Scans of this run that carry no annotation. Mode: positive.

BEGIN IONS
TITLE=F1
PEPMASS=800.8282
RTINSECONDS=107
280.0966 100
281.0992 7
283.1051 8
345.0757 21
363.0886 8
410.1542 9
410.6573 4
540.2138 22
540.7153 14
541.2126 8
605.1908 8
END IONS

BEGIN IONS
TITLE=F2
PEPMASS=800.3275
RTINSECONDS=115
280.0966 100
281.0988 6
345.0758 3
410.1544 8
410.6576 4
540.2123 19
540.7147 13
541.2162 5
END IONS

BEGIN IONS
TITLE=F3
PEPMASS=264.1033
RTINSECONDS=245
91.0545 10
120.0807 6
142.0414 4
160.0520 6
199.0632 6
219.0921 16
245.1281 5
247.0867 7
262.0991 6
264.1044 100
END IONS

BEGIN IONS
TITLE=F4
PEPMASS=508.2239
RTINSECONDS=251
264.1020 47
265.1063 4
267.1103 100
283.0741 3
386.1626 4
END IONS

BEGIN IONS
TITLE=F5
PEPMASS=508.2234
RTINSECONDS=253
245.1300 4
264.1023 51
265.1028 4
267.1101 100
268.1145 3
386.1605 4
END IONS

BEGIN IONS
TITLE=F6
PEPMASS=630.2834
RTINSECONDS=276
264.1020 100
265.1045 7
386.1628 23
386.6638 12
387.1661 3
END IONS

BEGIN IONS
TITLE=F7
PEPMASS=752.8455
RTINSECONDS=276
264.1021 100
265.1047 6
386.1631 14
386.6647 7
508.2231 14
508.7255 8
509.2266 4
END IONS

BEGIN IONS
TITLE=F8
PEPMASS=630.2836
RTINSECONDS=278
245.1281 3
264.1018 100
265.1037 6
347.1073 5
386.1624 27
386.6649 14
387.1633 3
END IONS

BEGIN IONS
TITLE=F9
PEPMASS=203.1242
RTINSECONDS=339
130.0659 18
144.0800 47
159.0677 14
173.0840 100
186.0915 91
187.0990 56
203.1252 62
END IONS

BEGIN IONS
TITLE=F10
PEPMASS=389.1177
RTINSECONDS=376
138.0647 3
139.0843 14
238.1058 8
389.1165 100
END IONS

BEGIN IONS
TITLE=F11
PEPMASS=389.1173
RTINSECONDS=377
138.0650 3
139.0844 18
157.0427 3
238.1040 10
389.1170 100
END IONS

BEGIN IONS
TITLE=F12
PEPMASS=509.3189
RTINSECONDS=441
250.1416 28
251.1427 3
282.1677 100
283.1712 12
END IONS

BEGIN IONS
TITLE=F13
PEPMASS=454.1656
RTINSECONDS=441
155.0593 7
156.0679 18
164.0260 22
166.0232 5
191.0367 28
192.0445 17
193.0334 4
227.0139 100
228.0169 11
228.1595 7
229.0110 35
END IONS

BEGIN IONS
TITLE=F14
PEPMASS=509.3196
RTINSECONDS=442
250.1412 25
251.1444 3
282.1671 100
283.1707 12
END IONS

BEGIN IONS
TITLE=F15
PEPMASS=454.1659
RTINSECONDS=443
127.1114 3
155.0603 4
156.0681 15
164.0259 25
166.0226 4
191.0371 23
192.0432 17
193.0339 5
227.0135 100
228.0170 9
228.1590 14
229.0107 31
END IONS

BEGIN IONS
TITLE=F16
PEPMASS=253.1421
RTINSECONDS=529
144.0809 25
172.0748 8
173.0830 100
184.0762 9
186.0909 9
198.0915 16
212.1065 7
END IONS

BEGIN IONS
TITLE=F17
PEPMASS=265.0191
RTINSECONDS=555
88.0212 5
178.0049 100
179.0088 14
180.0024 29
265.0186 12
END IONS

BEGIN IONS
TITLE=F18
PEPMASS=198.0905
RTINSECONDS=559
154.0642 9
155.0716 4
156.0787 1
167.0726 4
168.0791 2
170.0965 2
180.0799 3
181.0873 2
183.0673 40
184.0731 12
196.0754 34
198.0910 100
END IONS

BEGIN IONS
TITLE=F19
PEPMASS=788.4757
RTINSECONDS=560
278.1510 100
279.1543 18
533.3132 15
534.3169 6
END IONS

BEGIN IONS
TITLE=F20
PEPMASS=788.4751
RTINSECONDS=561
278.1512 100
279.1549 18
296.1619 3
533.3135 14
534.3170 6
END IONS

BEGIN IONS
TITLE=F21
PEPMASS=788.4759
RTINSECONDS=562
278.1516 100
279.1548 17
296.1622 3
533.3145 15
534.3176 6
END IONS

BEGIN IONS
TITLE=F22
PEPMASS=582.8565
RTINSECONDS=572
376.2601 4
395.2330 100
395.7351 46
396.2350 9
404.2388 36
404.7406 17
405.2408 5
582.8583 46
END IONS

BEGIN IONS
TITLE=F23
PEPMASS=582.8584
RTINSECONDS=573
376.2592 4
395.2325 100
395.7338 51
396.2349 14
404.2383 35
404.7396 19
405.2422 6
582.8583 50
END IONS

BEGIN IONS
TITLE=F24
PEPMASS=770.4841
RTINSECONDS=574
376.2593 27
377.2621 7
393.2855 15
394.2880 4
395.2332 10
395.7348 4
398.2411 100
399.2440 16
404.2385 5
582.8570 6
583.3589 5
END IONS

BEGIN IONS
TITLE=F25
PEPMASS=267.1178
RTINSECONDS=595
119.0487 9
158.0599 5
159.0672 100
160.0755 7
172.0758 27
173.0826 4
184.0752 14
185.0825 7
186.0905 6
198.0914 11
199.0980 5
END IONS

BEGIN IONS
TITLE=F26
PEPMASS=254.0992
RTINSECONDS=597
118.0649 4
118.9209 6
130.0649 3
136.9311 6
144.0798 15
172.0759 7
173.0829 100
174.0876 7
184.0754 23
186.0921 11
187.0994 4
198.0910 15
199.0969 4
200.1084 3
212.1060 6
212.9630 4
END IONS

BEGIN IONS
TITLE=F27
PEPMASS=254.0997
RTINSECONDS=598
118.9205 5
130.0644 3
136.9314 7
144.0806 16
145.0870 4
172.0751 7
173.0832 100
174.0886 8
184.0754 52
185.0788 5
186.0911 12
187.0971 3
198.0910 26
199.0985 7
200.1065 4
212.1057 6
END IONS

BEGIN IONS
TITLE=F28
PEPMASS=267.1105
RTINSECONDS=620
144.0809 13
159.0678 34
172.0756 14
173.0832 100
184.0757 25
186.0912 10
198.0913 14
267.1118 16
END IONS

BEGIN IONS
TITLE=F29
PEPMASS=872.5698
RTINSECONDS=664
306.1826 100
307.1861 18
324.1934 4
589.3762 18
590.3795 7
END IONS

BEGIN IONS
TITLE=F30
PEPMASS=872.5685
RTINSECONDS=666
306.1822 100
307.1859 18
324.1924 4
589.3745 19
590.3789 8
END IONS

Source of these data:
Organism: Burkholderia
Acquired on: impact
Medium: LB
Extract: ethyl acetate
Time: 24 h
Title: Burkholderia trimethoprim LB
